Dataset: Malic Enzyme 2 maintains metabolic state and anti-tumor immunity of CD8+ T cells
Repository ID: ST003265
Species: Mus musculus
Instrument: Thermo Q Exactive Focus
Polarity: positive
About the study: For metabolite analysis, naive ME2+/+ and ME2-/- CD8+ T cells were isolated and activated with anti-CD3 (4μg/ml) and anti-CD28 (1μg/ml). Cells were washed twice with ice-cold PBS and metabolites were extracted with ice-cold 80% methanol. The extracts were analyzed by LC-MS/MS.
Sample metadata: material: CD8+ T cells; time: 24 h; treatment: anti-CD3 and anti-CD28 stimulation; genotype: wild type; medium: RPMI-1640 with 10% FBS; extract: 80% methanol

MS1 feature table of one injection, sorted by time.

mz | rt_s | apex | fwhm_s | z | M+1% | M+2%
474.268 | 158 | 2.1e6 | 6 | 1 | 15 | -
916.520 | 158 | 1.9e6 | 22 | 1 | 63 | 18
397.201 | 158 | 1.2e6 | 5 | 1 | 27 | -
295.117 | 158 | 1.0e6 | 5 | - | - | -
851.397 | 158 | 6.3e5 | 5 | 1 | 55 | -
502.373 | 158 | 6.3e5 | 6 | 1 | 32 | -
502.280 | 158 | 5.2e5 | 7 | 1 | 35 | -
522.171 | 158 | 4.8e5 | 6 | 1 | 34 | -
496.420 | 158 | 2.7e5 | 6 | - | - | -
482.405 | 158 | 2.5e5 | 6 | - | - | -
249.206 | 158 | 2.5e5 | 6 | - | - | -
501.284 | 158 | 2.4e5 | 6 | - | - | -
407.336 | 158 | 2.3e5 | 5 | - | - | -
103.803 | 158 | 2.2e5 | 5 | - | - | -
133.065 | 158 | 2.0e5 | 8 | - | - | -
370.331 | 158 | 1.8e5 | 7 | - | - | -
94.049 | 158 | 1.8e5 | 4 | - | - | -
822.513 | 158 | 1.7e5 | 21 | 1 | 63 | -
607.149 | 158 | 1.4e5 | 4 | - | - | -
335.279 | 158 | 1.3e5 | 7 | - | - | -
256.227 | 159 | 1.2e6 | 24 | 1 | 16 | -
514.316 | 159 | 7.3e5 | 6 | 1 | 32 | -
921.476 | 159 | 6.2e5 | 8 | - | - | -
352.307 | 159 | 6.2e5 | 6 | - | - | -
471.331 | 159 | 5.5e5 | 5 | - | - | -
258.243 | 159 | 4.9e5 | 5 | - | - | -
431.094 | 159 | 3.0e5 | 5 | - | - | -
147.065 | 159 | 2.9e5 | 6 | - | - | -
286.274 | 159 | 2.7e5 | 15 | - | - | -
493.314 | 159 | 2.5e5 | 5 | - | - | -
518.311 | 159 | 2.1e5 | 22 | - | - | -
396.332 | 159 | 1.6e5 | 8 | - | - | -
279.123 | 159 | 1.6e5 | 7 | - | - | -
239.200 | 159 | 1.3e5 | 5 | - | - | -
254.248 | 160 | 9.5e5 | 5 | 1 | 20 | -
546.400 | 160 | 9.2e5 | 5 | 1 | 27 | -
468.389 | 160 | 7.8e5 | 5 | 1 | 26 | -
474.233 | 160 | 2.5e5 | 5 | - | - | -
354.092 | 160 | 2.2e5 | 7 | - | - | -
540.447 | 160 | 2.2e5 | 8 | - | - | -
268.227 | 160 | 1.9e5 | 24 | - | - | -
634.416 | 160 | 1.7e5 | 4 | - | - | -
129.055 | 160 | 1.6e5 | 21 | - | - | -
242.211 | 161 | 7.7e5 | 9 | - | - | -
526.431 | 161 | 2.9e5 | 5 | - | - | -
553.314 | 161 | 2.6e5 | 5 | - | - | -
274.201 | 161 | 2.6e5 | 5 | - | - | -
217.107 | 161 | 1.6e5 | 20 | - | - | -
183.078 | 161 | 1.2e5 | 5 | - | - | -
175.148 | 162 | 1.4e6 | 20 | - | - | -
512.415 | 162 | 9.1e5 | 5 | 1 | 23 | -
515.358 | 162 | 3.9e5 | 5 | 1 | 38 | -
537.340 | 162 | 2.9e5 | 6 | - | - | -
584.473 | 162 | 2.3e5 | 6 | - | - | -
183.174 | 162 | 2.1e5 | 10 | - | - | -
199.169 | 162 | 1.3e5 | 26 | - | - | -
240.196 | 162 | 1.2e5 | 5 | - | - | -
229.193 | 162 | 1.2e5 | 5 | - | - | -
130.159 | 162 | 2.1e6 | 9 | - | - | -
211.169 | 162 | 1.8e6 | 11 | 1 | 17 | -
193.159 | 162 | 1.8e6 | 21 | 1 | 14 | -
590.426 | 162 | 1.1e6 | 6 | 1 | 41 | -
229.180 | 162 | 6.3e5 | 10 | - | - | -
570.457 | 162 | 2.8e5 | 6 | - | - | -
244.227 | 162 | 2.6e5 | 5 | - | - | -
286.249 | 162 | 2.4e5 | 8 | - | - | -
128.107 | 162 | 1.4e5 | 11 | - | - | -
316.212 | 163 | 1.8e6 | 5 | 1 | 16 | -
556.442 | 163 | 8.7e5 | 5 | 1 | 24 | -
597.340 | 163 | 4.7e5 | 4 | - | - | -
559.384 | 163 | 4.0e5 | 5 | - | - | -
290.284 | 163 | 3.5e5 | 6 | - | - | -
581.366 | 163 | 2.3e5 | 5 | - | - | -
772.614 | 163 | 2.3e5 | 4 | - | - | -
502.340 | 163 | 2.2e5 | 5 | - | - | -
266.151 | 163 | 1.8e5 | 7 | - | - | -
484.384 | 163 | 1.8e5 | 5 | - | - | -
628.499 | 163 | 1.5e5 | 5 | - | - | -
358.980 | 163 | 1.4e5 | 10 | - | - | -
871.612 | 163 | 1.4e5 | 5 | - | - | -
137.096 | 163 | 1.2e5 | 8 | - | - | -
214.180 | 164 | 1.8e6 | 6 | 1 | 15 | -
634.452 | 164 | 1.3e6 | 5 | 1 | 27 | -
991.554 | 164 | 3.8e5 | 9 | - | - | -
614.484 | 164 | 3.1e5 | 5 | - | - | -
149.117 | 164 | 3.0e5 | 5 | - | - | -
485.312 | 164 | 2.8e5 | 13 | - | - | -
236.162 | 164 | 2.2e5 | 6 | - | - | -
83.060 | 164 | 2.0e5 | 17 | - | - | -
197.153 | 164 | 1.9e5 | 5 | - | - | -
88.021 | 164 | 1.2e5 | 13 | - | - | -
223.169 | 164 | 1.1e5 | 8 | - | - | -
437.373 | 165 | 1.2e6 | 5 | 1 | 24 | -
86.096 | 165 | 1.0e6 | 37 | - | - | -
107.967 | 165 | 8.3e5 | 28 | - | - | -
600.468 | 165 | 5.8e5 | 5 | 1 | 35 | -
641.366 | 165 | 3.6e5 | 5 | - | - | -
124.087 | 165 | 3.4e5 | 9 | - | - | -
377.045 | 165 | 3.2e5 | 16 | - | - | -
485.266 | 165 | 3.1e5 | 14 | - | - | -
625.392 | 165 | 2.8e5 | 5 | - | - | -
459.356 | 165 | 2.3e5 | 5 | - | - | -
672.525 | 165 | 1.8e5 | 4 | - | - | -
179.143 | 165 | 1.8e5 | 15 | - | - | -
165.164 | 165 | 1.7e5 | 8 | - | - | -
169.086 | 165 | 1.7e5 | 10 | - | - | -
573.389 | 165 | 1.6e5 | 19 | - | - | -
335.185 | 165 | 1.5e5 | 17 | - | - | -
822.624 | 165 | 1.5e5 | 8 | - | - | -
167.143 | 165 | 1.4e5 | 6 | - | - | -
532.327 | 165 | 1.4e5 | 8 | - | - | -
150.099 | 165 | 1.4e5 | 7 | - | - | -
320.194 | 165 | 1.3e5 | 9 | - | - | -
161.132 | 165 | 1.1e5 | 5 | - | - | -
712.478 | 165 | 1.1e5 | 7 | - | - | -
678.479 | 166 | 1.3e6 | 6 | 1 | 43 | -
88.076 | 166 | 1.3e6 | 221 | - | - | -
232.190 | 166 | 1.2e6 | 5 | - | - | -
184.169 | 166 | 4.6e5 | 5 | - | - | -
200.164 | 166 | 4.6e5 | 7 | - | - | -
304.300 | 166 | 4.4e5 | 4 | - | - | -
922.479 | 166 | 3.7e5 | 23 | - | - | -
658.510 | 166 | 3.1e5 | 5 | - | - | -
816.640 | 166 | 2.7e5 | 4 | - | - | -
423.358 | 166 | 2.7e5 | 5 | - | - | -
603.410 | 166 | 2.5e5 | 6 | - | - | -
158.096 | 166 | 2.2e5 | 18 | - | - | -
399.027 | 166 | 2.2e5 | 5 | - | - | -
544.362 | 166 | 1.9e5 | 22 | - | - | -
188.128 | 166 | 1.6e5 | 19 | - | - | -
317.115 | 166 | 1.2e5 | 9 | - | - | -
73.829 | 167 | 6.6e5 | 5 | - | - | -
644.494 | 167 | 4.8e5 | 5 | 1 | 34 | -
685.393 | 167 | 3.6e5 | 5 | 1 | 62 | -
669.418 | 167 | 2.6e5 | 4 | - | - | -
73.941 | 167 | 2.4e5 | 5 | - | - | -
860.666 | 167 | 2.1e5 | 7 | - | - | -
376.275 | 167 | 1.3e5 | 5 | - | - | -
254.172 | 167 | 1.3e5 | 4 | - | - | -
766.495 | 167 | 1.3e5 | 9 | - | - | -
163.133 | 168 | 1.9e6 | 5 | - | - | -
722.505 | 168 | 1.1e6 | 11 | 1 | 46 | 10
107.070 | 168 | 5.2e5 | 5 | - | - | -
89.060 | 168 | 4.9e5 | 5 | - | - | -
185.115 | 168 | 4.0e5 | 5 | - | - | -
516.332 | 168 | 1.7e5 | 16 | - | - | -
243.207 | 169 | 2.0e5 | 5 | - | - | -
702.536 | 169 | 2.0e5 | 12 | - | - | -
259.190 | 169 | 1.6e5 | 11 | - | - | -
192.944 | 169 | 1.6e5 | 20 | - | - | -
242.175 | 169 | 1.3e5 | 5 | - | - | -
146.118 | 169 | 1.3e5 | 9 | - | - | -
78.721 | 170 | 4.9e5 | 12 | - | - | -
121.966 | 170 | 4.4e5 | 8 | - | - | -
688.520 | 170 | 3.4e5 | 6 | 1 | 42 | -
729.419 | 170 | 3.3e5 | 4 | - | - | -
207.159 | 170 | 3.1e5 | 6 | - | - | -
123.941 | 170 | 1.9e5 | 26 | - | - | -
78.833 | 170 | 1.7e5 | 12 | - | - | -
713.445 | 170 | 1.5e5 | 9 | - | - | -
904.693 | 170 | 1.5e5 | 5 | - | - | -
868.374 | 170 | 1.4e5 | 13 | - | - | -
203.062 | 171 | 8.4e5 | 5 | - | - | -
768.538 | 171 | 3.1e5 | 16 | - | - | -
416.228 | 172 | 5.0e5 | 10 | - | - | -
505.411 | 172 | 3.6e5 | 21 | - | - | -
122.096 | 172 | 3.1e5 | 12 | - | - | -
810.557 | 172 | 7.5e5 | 9 | 1 | 60 | 11
83.613 | 172 | 3.7e5 | 10 | - | - | -
155.107 | 172 | 2.4e5 | 16 | - | - | -
255.159 | 172 | 2.3e5 | 10 | - | - | -
790.589 | 172 | 1.9e5 | 8 | - | - | -
515.320 | 172 | 1.8e5 | 16 | - | - | -
773.445 | 172 | 1.7e5 | 8 | - | - | -
414.285 | 172 | 1.7e5 | 6 | - | - | -
614.441 | 172 | 1.7e5 | 26 | - | - | -
431.206 | 172 | 1.5e5 | 14 | - | - | -
483.878 | 172 | 1.5e5 | 5 | - | - | -
83.724 | 172 | 1.5e5 | 6 | - | - | -
261.148 | 172 | 1.2e5 | 6 | - | - | -
415.230 | 173 | 3.4e5 | 11 | - | - | -
176.151 | 173 | 1.6e5 | 20 | - | - | -
938.453 | 173 | 1.3e5 | 8 | - | - | -
172.133 | 174 | 9.2e5 | 12 | - | - | -
216.196 | 174 | 8.2e5 | 5 | - | - | -
505.390 | 174 | 5.8e5 | 6 | 2 | 46 | -
88.505 | 174 | 2.9e5 | 8 | - | - | -
455.174 | 174 | 1.7e5 | 13 | - | - | -
108.081 | 174 | 1.6e5 | 11 | - | - | -
432.257 | 174 | 1.5e5 | 8 | - | - | -
527.403 | 175 | 8.1e5 | 5 | 2 | 72 | -
854.583 | 175 | 5.7e5 | 6 | 1 | 50 | -
187.144 | 175 | 3.6e5 | 14 | - | - | -
867.372 | 175 | 2.3e5 | 9 | - | - | -
186.149 | 175 | 1.8e5 | 11 | - | - | -
834.615 | 175 | 1.7e5 | 6 | - | - | -
377.193 | 175 | 1.3e5 | 5 | - | - | -
101.071 | 175 | 1.3e5 | 12 | - | - | -
846.293 | 175 | 1.2e5 | 17 | - | - | -
272.185 | 175 | 1.2e5 | 8 | - | - | -
923.482 | 175 | 1.1e5 | 11 | - | - | -
373.062 | 176 | 1.1e6 | 6 | - | - | -
379.070 | 176 | 1.0e6 | 5 | 1 | 21 | -
691.187 | 176 | 6.3e5 | 5 | 1 | 38 | -
189.069 | 176 | 6.2e5 | 7 | - | - | -
346.222 | 176 | 4.0e5 | 5 | - | - | -
415.194 | 176 | 3.6e5 | 10 | - | - | -
429.300 | 176 | 3.4e5 | 6 | - | - | -
442.065 | 176 | 3.0e5 | 5 | - | - | -
464.047 | 176 | 3.0e5 | 4 | - | - | -
491.374 | 176 | 2.5e5 | 5 | - | - | -
688.500 | 176 | 2.1e5 | 4 | - | - | -
398.114 | 176 | 1.9e5 | 4 | - | - | -
199.169 | 176 | 1.9e5 | 5 | - | - | -
93.396 | 176 | 1.7e5 | 5 | - | - | -
422.320 | 176 | 1.6e5 | 19 | - | - | -
251.185 | 176 | 1.6e5 | 5 | - | - | -
549.416 | 177 | 1.3e6 | 5 | 2 | 71 | -
114.037 | 177 | 1.1e6 | 7 | - | - | -
352.132 | 177 | 9.9e5 | 8 | 1 | 30 | -
307.111 | 177 | 8.4e5 | 7 | 1 | 26 | -
540.437 | 177 | 6.2e5 | 9 | 1 | 31 | -
458.311 | 177 | 5.0e5 | 4 | - | - | -
898.609 | 177 | 4.8e5 | 5 | - | - | -
513.387 | 177 | 4.7e5 | 5 | 2 | 49 | -
771.292 | 177 | 4.7e5 | 5 | 1 | 54 | -
841.370 | 177 | 3.8e5 | 5 | 1 | 53 | -
367.132 | 177 | 3.1e5 | 8 | - | - | -
458.322 | 177 | 3.0e5 | 5 | 2 | 49 | -
395.043 | 177 | 2.6e5 | 4 | - | - | -
392.313 | 177 | 2.3e5 | 15 | - | - | -
291.116 | 177 | 2.2e5 | 12 | - | - | -
852.401 | 177 | 2.1e5 | 13 | - | - | -
817.471 | 177 | 2.0e5 | 5 | - | - | -
170.117 | 177 | 1.5e5 | 7 | - | - | -
446.253 | 177 | 1.4e5 | 16 | - | - | -
324.147 | 177 | 1.2e5 | 24 | - | - | -
884.594 | 178 | 2.2e6 | 5 | 1 | 48 | -
451.314 | 178 | 2.1e6 | 6 | 2 | 45 | -
442.800 | 178 | 2.4e5 | 4 | - | - | -
100.076 | 178 | 2.4e5 | 15 | - | - | -
188.128 | 178 | 1.8e5 | 4 | - | - | -
448.337 | 178 | 1.7e5 | 4 | - | - | -
432.280 | 178 | 1.4e5 | 9 | - | - | -
517.330 | 179 | 1.7e6 | 4 | 1 | 36 | -
571.429 | 179 | 1.5e6 | 5 | 2 | 63 | -
480.335 | 179 | 6.4e5 | 5 | 2 | 43 | -
502.337 | 179 | 5.6e5 | 5 | - | - | -
535.400 | 179 | 5.6e5 | 5 | 2 | 80 | -
453.369 | 179 | 3.8e5 | 5 | - | - | -
593.442 | 180 | 1.7e6 | 6 | 2 | 65 | -
928.620 | 180 | 1.2e6 | 5 | 1 | 61 | 25
557.413 | 180 | 7.7e5 | 4 | - | - | -
502.348 | 180 | 4.6e5 | 7 | - | - | -
495.340 | 181 | 2.1e6 | 5 | 2 | 62 | -
615.455 | 181 | 1.5e6 | 4 | 2 | 91 | -
659.983 | 181 | 9.4e5 | 4 | - | - | -
579.426 | 181 | 8.6e5 | 5 | - | - | -
92.733 | 181 | 7.4e5 | 4 | - | - | -
257.222 | 181 | 4.8e5 | 5 | - | - | -
590.390 | 181 | 4.7e5 | 5 | - | - | -
89.954 | 182 | 2.4e6 | 5 | - | - | -
184.073 | 182 | 2.1e6 | 5 | - | - | -
764.523 | 182 | 2.1e6 | 5 | 1 | 60 | -
517.353 | 182 | 2.0e6 | 5 | 2 | 41 | -
637.468 | 182 | 1.9e6 | 4 | 2 | 58 | -
374.363 | 182 | 1.9e6 | 4 | 1 | 25 | -
880.585 | 182 | 1.9e6 | 5 | 1 | 50 | -
703.508 | 182 | 1.9e6 | 4 | 2 | 47 | -
740.559 | 182 | 1.8e6 | 5 | 1 | 46 | -
304.284 | 182 | 1.7e6 | 7 | - | - | -
744.554 | 182 | 1.6e6 | 4 | 1 | 66 | -
792.554 | 182 | 1.6e6 | 5 | 1 | 54 | -
86.728 | 182 | 1.6e6 | 5 | - | - | -
681.495 | 182 | 1.5e6 | 4 | 2 | 61 | -
790.573 | 182 | 1.4e6 | 5 | 1 | 24 | -
790.539 | 182 | 1.4e6 | 5 | 1 | 42 | -
89.730 | 182 | 1.3e6 | 5 | - | - | -
92.509 | 182 | 1.3e6 | 5 | - | - | -
90.067 | 182 | 1.3e6 | 5 | - | - | -
95.400 | 182 | 1.3e6 | 5 | - | - | -
256.263 | 182 | 1.3e6 | 6 | - | - | -
539.366 | 182 | 1.2e6 | 4 | 2 | 53 | -
748.527 | 182 | 1.1e6 | 5 | 1 | 43 | -
828.552 | 182 | 1.1e6 | 6 | 1 | 80 | -
747.534 | 182 | 1.0e6 | 5 | 2 | 83 | -
724.528 | 182 | 9.7e5 | 5 | - | - | -
818.570 | 182 | 9.6e5 | 5 | - | - | -
623.452 | 182 | 9.3e5 | 5 | - | - | -
711.504 | 182 | 9.2e5 | 5 | - | - | -
583.393 | 182 | 9.0e5 | 4 | - | - | -
738.544 | 182 | 8.9e5 | 5 | - | - | -
332.316 | 182 | 8.6e5 | 4 | - | - | -
83.838 | 182 | 8.6e5 | 4 | - | - | -
561.379 | 182 | 8.2e5 | 5 | - | - | -
601.439 | 182 | 7.7e5 | 5 | - | - | -
879.572 | 182 | 7.7e5 | 5 | - | - | -
738.508 | 182 | 7.6e5 | 5 | - | - | -
667.479 | 182 | 7.4e5 | 4 | - | - | -
86.840 | 182 | 7.4e5 | 4 | - | - | -
798.565 | 182 | 7.1e5 | 4 | - | - | -
90.066 | 182 | 7.1e5 | 5 | - | - | -
645.968 | 182 | 7.1e5 | 4 | - | - | -
824.580 | 182 | 7.0e5 | 4 | - | - | -
84.062 | 182 | 6.7e5 | 4 | - | - | -
826.596 | 182 | 6.6e5 | 4 | - | - | -
92.286 | 182 | 6.5e5 | 4 | - | - | -
558.403 | 182 | 6.4e5 | 4 | - | - | -
92.621 | 182 | 6.2e5 | 4 | - | - | -
803.539 | 182 | 6.2e5 | 4 | - | - | -
624.442 | 182 | 6.2e5 | 4 | - | - | -
275.272 | 182 | 6.1e5 | 5 | - | - | -
95.512 | 182 | 6.0e5 | 5 | - | - | -
750.543 | 182 | 5.6e5 | 4 | - | - | -
372.347 | 182 | 5.1e5 | 6 | - | - | -
762.506 | 182 | 5.1e5 | 5 | - | - | -
275.270 | 182 | 5.1e5 | 4 | - | - | -
800.580 | 182 | 5.0e5 | 4 | - | - | -
92.845 | 182 | 4.9e5 | 4 | - | - | -
284.295 | 182 | 4.7e5 | 8 | - | - | -
296.256 | 182 | 4.4e5 | 10 | - | - | -
280.263 | 182 | 4.0e5 | 10 | - | - | -
492.364 | 182 | 3.8e5 | 5 | - | - | -
74.060 | 182 | 3.2e5 | 9 | - | - | -
716.559 | 182 | 2.9e5 | 6 | - | - | -
240.196 | 182 | 2.4e5 | 7 | - | - | -
796.585 | 182 | 2.3e6 | 5 | 1 | 57 | -
664.528 | 182 | 2.1e6 | 4 | - | - | -
740.523 | 182 | 1.8e6 | 5 | 1 | 43 | -
282.279 | 182 | 1.7e6 | 9 | - | - | -
84.286 | 182 | 1.6e6 | 5 | - | - | -
678.507 | 182 | 1.5e6 | 4 | - | - | -
718.538 | 182 | 1.4e6 | 5 | 1 | 42 | -
300.290 | 182 | 1.4e6 | 8 | 1 | 22 | -
746.570 | 182 | 1.4e6 | 6 | 1 | 52 | -
728.523 | 182 | 1.2e6 | 4 | 1 | 47 | -
822.601 | 182 | 1.2e6 | 5 | - | - | -
87.176 | 182 | 1.1e6 | 5 | - | - | -
744.590 | 182 | 1.1e6 | 5 | 1 | 54 | -
741.479 | 182 | 9.7e5 | 5 | 2 | 86 | -
772.586 | 182 | 8.6e5 | 4 | - | - | -
87.175 | 182 | 8.5e5 | 4 | - | - | -
820.584 | 182 | 8.2e5 | 5 | 1 | 41 | -
726.022 | 182 | 7.9e5 | 4 | - | - | -
84.397 | 182 | 7.6e5 | 5 | - | - | -
785.506 | 182 | 7.3e5 | 6 | - | - | -
878.568 | 182 | 6.1e5 | 5 | - | - | -
718.574 | 182 | 6.1e5 | 4 | - | - | -
788.522 | 182 | 5.9e5 | 5 | - | - | -
816.590 | 182 | 5.9e5 | 5 | - | - | -
653.427 | 182 | 5.8e5 | 6 | - | - | -
752.559 | 182 | 5.7e5 | 4 | - | - | -
821.532 | 182 | 5.4e5 | 5 | - | - | -
776.521 | 182 | 5.1e5 | 6 | - | - | -
764.558 | 182 | 5.0e5 | 4 | - | - | -
530.288 | 182 | 4.8e5 | 5 | - | - | -
392.319 | 182 | 4.8e5 | 4 | - | - | -
84.509 | 182 | 4.6e5 | 4 | - | - | -
88.290 | 182 | 4.6e5 | 4 | - | - | -
776.580 | 182 | 4.5e5 | 5 | - | - | -
689.994 | 182 | 4.5e5 | 4 | - | - | -
81.506 | 182 | 4.5e5 | 4 | - | - | -
726.506 | 182 | 4.1e5 | 4 | - | - | -
501.499 | 182 | 3.1e5 | 5 | - | - | -
243.207 | 182 | 2.3e5 | 10 | - | - | -
763.491 | 183 | 9.9e5 | 5 | 2 | 66 | -
719.466 | 183 | 8.3e5 | 6 | - | - | -
673.528 | 183 | 7.9e5 | 4 | - | - | -
802.537 | 183 | 6.9e5 | 6 | - | - | -
675.440 | 183 | 6.7e5 | 6 | - | - | -
851.545 | 183 | 5.7e5 | 5 | 1 | 85 | -
697.453 | 183 | 5.6e5 | 6 | 2 | 97 | -
466.329 | 184 | 2.3e6 | 6 | 1 | 25 | -
428.373 | 184 | 1.9e6 | 6 | 1 | 31 | -
675.544 | 184 | 8.1e5 | 4 | - | - | -
807.521 | 184 | 5.2e5 | 6 | 1 | 62 | -
494.360 | 184 | 2.7e5 | 6 | - | - | -
185.115 | 184 | 2.3e5 | 15 | - | - | -
703.576 | 185 | 1.2e6 | 5 | - | - | -
331.109 | 185 | 1.2e6 | 5 | - | - | -
464.313 | 185 | 8.9e5 | 5 | - | - | -
424.342 | 185 | 8.8e5 | 5 | 1 | 24 | -
182.190 | 185 | 8.5e5 | 26 | - | - | -
361.274 | 185 | 5.2e5 | 6 | - | - | -
399.330 | 185 | 3.5e5 | 5 | - | - | -
357.347 | 185 | 2.6e5 | 5 | - | - | -
268.998 | 185 | 2.2e5 | 9 | - | - | -
550.387 | 186 | 2.2e6 | 5 | 1 | 29 | -
572.371 | 186 | 1.8e6 | 5 | 1 | 33 | -
504.306 | 186 | 1.4e6 | 5 | - | - | -
341.305 | 186 | 9.0e5 | 5 | - | - | -
414.300 | 186 | 7.7e5 | 5 | - | - | -
526.293 | 186 | 7.3e5 | 5 | - | - | -
552.403 | 186 | 6.3e5 | 5 | - | - | -
281.095 | 186 | 5.8e5 | 5 | - | - | -
432.311 | 186 | 5.1e5 | 5 | - | - | -
600.403 | 186 | 4.7e5 | 5 | - | - | -
538.387 | 186 | 4.3e5 | 5 | - | - | -
450.321 | 186 | 4.1e5 | 5 | - | - | -
283.282 | 186 | 3.3e5 | 11 | - | - | -
